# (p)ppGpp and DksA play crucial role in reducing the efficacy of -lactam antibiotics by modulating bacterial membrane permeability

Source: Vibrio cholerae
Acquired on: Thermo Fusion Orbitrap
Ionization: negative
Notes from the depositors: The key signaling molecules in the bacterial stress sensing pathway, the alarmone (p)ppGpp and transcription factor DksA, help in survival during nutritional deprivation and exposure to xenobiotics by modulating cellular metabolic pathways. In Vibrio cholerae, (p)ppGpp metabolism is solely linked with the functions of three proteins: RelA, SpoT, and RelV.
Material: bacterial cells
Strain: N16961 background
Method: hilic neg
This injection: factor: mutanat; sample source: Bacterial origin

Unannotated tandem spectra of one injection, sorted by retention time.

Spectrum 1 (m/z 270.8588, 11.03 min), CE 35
59.0134 = 1000
64.9997 = 550
83.9921 = 557
104.8713 = 640
132.9456 = 712
255.2233 = 748

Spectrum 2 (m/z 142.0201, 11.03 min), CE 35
52.9657 = 62
56.7989 = 68
56.8764 = 73
58.7895 = 58
59.0135 = 1000
60.0167 = 211
70.6534 = 63
75.1499 = 62
90.2783 = 68
96.1523 = 60
115.8264 = 67

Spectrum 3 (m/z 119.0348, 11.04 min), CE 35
59.0135 = 1000

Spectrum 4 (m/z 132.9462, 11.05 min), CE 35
55.2474 = 124
55.2578 = 104
59.0135 = 1000
62.9196 = 107
67.2604 = 128
76.8546 = 118
92.0523 = 142
107.3081 = 120

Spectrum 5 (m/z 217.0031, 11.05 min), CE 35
52.9173 = 57
59.0135 = 1000
174.9917 = 261
217.0029 = 68

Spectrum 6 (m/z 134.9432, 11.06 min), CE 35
59.0133 = 1000
87.1225 = 324
92.0250 = 392
108.9397 = 410
125.0713 = 404

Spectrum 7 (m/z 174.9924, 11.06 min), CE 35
57.9177 = 225
59.0134 = 1000
66.9534 = 234
87.9678 = 211

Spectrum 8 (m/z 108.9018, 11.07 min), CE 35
62.1655 = 770
70.7807 = 677
79.4420 = 801
90.7296 = 780
95.3385 = 1000
95.5720 = 729
96.7382 = 830
106.1422 = 770

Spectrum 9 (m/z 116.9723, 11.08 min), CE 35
59.0134 = 1000
73.0289 = 452
75.0082 = 345
104.9670 = 349

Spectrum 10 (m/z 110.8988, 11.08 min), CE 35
51.3550 = 883
56.3237 = 823
72.4213 = 834
80.7728 = 958
82.1396 = 1000
93.6523 = 861
101.9642 = 971

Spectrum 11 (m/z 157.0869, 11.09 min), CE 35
59.0135 = 1000

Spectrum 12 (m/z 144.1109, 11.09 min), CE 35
51.1269 = 423
51.2271 = 438
53.3995 = 459
58.8468 = 484
61.6894 = 461
61.8424 = 422
61.9879 = 1000
97.0818 = 456
110.6378 = 473
120.7059 = 507

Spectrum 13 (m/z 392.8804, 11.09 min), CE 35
59.0135 = 1000
156.9901 = 251
175.9728 = 195
212.0621 = 210

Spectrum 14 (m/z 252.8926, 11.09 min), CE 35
59.0134 = 1000
85.9106 = 593
129.9200 = 580
150.0052 = 684
195.9665 = 568

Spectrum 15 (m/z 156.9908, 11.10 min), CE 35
59.0135 = 1000

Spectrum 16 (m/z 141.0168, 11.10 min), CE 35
59.0135 = 1000
78.9184 = 11

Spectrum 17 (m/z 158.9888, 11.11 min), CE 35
55.8922 = 12
59.0135 = 1000
60.0167 = 34
61.0176 = 54
124.1115 = 14

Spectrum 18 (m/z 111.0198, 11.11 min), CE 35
85.4669 = 755
93.6562 = 751
107.3385 = 739
111.0194 = 1000

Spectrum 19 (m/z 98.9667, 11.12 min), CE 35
59.0134 = 531
60.9926 = 1000
61.9974 = 193
64.9982 = 219

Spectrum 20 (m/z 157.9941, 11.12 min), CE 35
59.0135 = 1000
60.0168 = 313
96.9132 = 17
123.8411 = 19
138.0848 = 16

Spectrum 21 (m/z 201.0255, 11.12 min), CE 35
59.0135 = 1000
71.9860 = 114
75.0947 = 113
82.8846 = 139
101.9212 = 115
180.9957 = 140

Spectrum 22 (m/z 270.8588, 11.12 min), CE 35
59.0134 = 1000
63.0875 = 673
68.9299 = 503
70.0023 = 446
75.0866 = 497
88.9816 = 530
171.8397 = 670
196.1216 = 568

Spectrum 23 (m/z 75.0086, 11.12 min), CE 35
74.9799 = 514
75.0082 = 1000

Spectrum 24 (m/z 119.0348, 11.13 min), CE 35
59.0135 = 1000

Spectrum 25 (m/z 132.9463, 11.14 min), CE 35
52.3386 = 135
55.1504 = 121
58.5154 = 143
59.0135 = 1000
60.7860 = 130
76.1642 = 142
85.8374 = 152
90.4867 = 141
115.0030 = 197
121.1843 = 135

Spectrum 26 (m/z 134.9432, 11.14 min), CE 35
59.0134 = 1000
65.9984 = 496
99.9252 = 837
113.8417 = 630

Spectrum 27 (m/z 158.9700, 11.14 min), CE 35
52.9392 = 14
54.9909 = 15
59.0135 = 1000
59.9777 = 14
60.0167 = 19
60.9927 = 21
61.0176 = 57

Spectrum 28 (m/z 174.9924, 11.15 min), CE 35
59.0135 = 1000
76.0566 = 204
103.9731 = 218
149.9824 = 332
150.0014 = 226

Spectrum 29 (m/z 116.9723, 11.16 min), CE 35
57.7853 = 261
59.0133 = 1000
72.5817 = 250
73.0291 = 370
98.1346 = 252
109.4415 = 284

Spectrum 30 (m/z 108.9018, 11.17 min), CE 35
50.2779 = 780
58.4335 = 818
67.4169 = 870
70.6807 = 1000
70.8658 = 837
83.0184 = 847
84.8865 = 848
93.0009 = 809

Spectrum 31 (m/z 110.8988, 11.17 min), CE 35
55.3949 = 915
58.8326 = 940
80.1734 = 1000
83.6186 = 851
93.1607 = 883
93.9045 = 1000

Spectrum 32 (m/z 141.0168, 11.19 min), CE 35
59.0135 = 1000
78.9184 = 12

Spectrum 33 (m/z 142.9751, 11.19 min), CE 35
59.0135 = 1000
60.0167 = 29
80.9162 = 72

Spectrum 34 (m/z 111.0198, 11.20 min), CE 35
52.2291 = 423
53.0501 = 344
53.8309 = 327
61.0990 = 366
64.1788 = 378
64.1806 = 416
86.2067 = 337
108.0586 = 394
111.0194 = 1000

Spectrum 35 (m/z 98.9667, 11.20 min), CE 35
50.4612 = 210
50.5392 = 205
51.1790 = 245
59.0134 = 500
59.6279 = 195
60.9928 = 1000
63.5351 = 252
65.8482 = 194
66.7799 = 230
92.7546 = 203
95.1760 = 224

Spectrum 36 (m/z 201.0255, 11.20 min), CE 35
59.0135 = 1000
65.0326 = 100
126.8375 = 101
132.9683 = 96
150.8767 = 138

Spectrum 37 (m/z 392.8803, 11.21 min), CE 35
59.0135 = 1000
141.0163 = 150
147.8996 = 132
156.9900 = 199
327.7547 = 135
351.1140 = 145
354.1025 = 140

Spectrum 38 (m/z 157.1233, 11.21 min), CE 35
59.0135 = 1000

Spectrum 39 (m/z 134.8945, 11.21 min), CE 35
59.0134 = 715
62.9142 = 328
65.0144 = 383
96.8953 = 310
99.9253 = 497
134.8940 = 1000

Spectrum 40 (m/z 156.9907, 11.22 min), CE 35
59.0135 = 1000
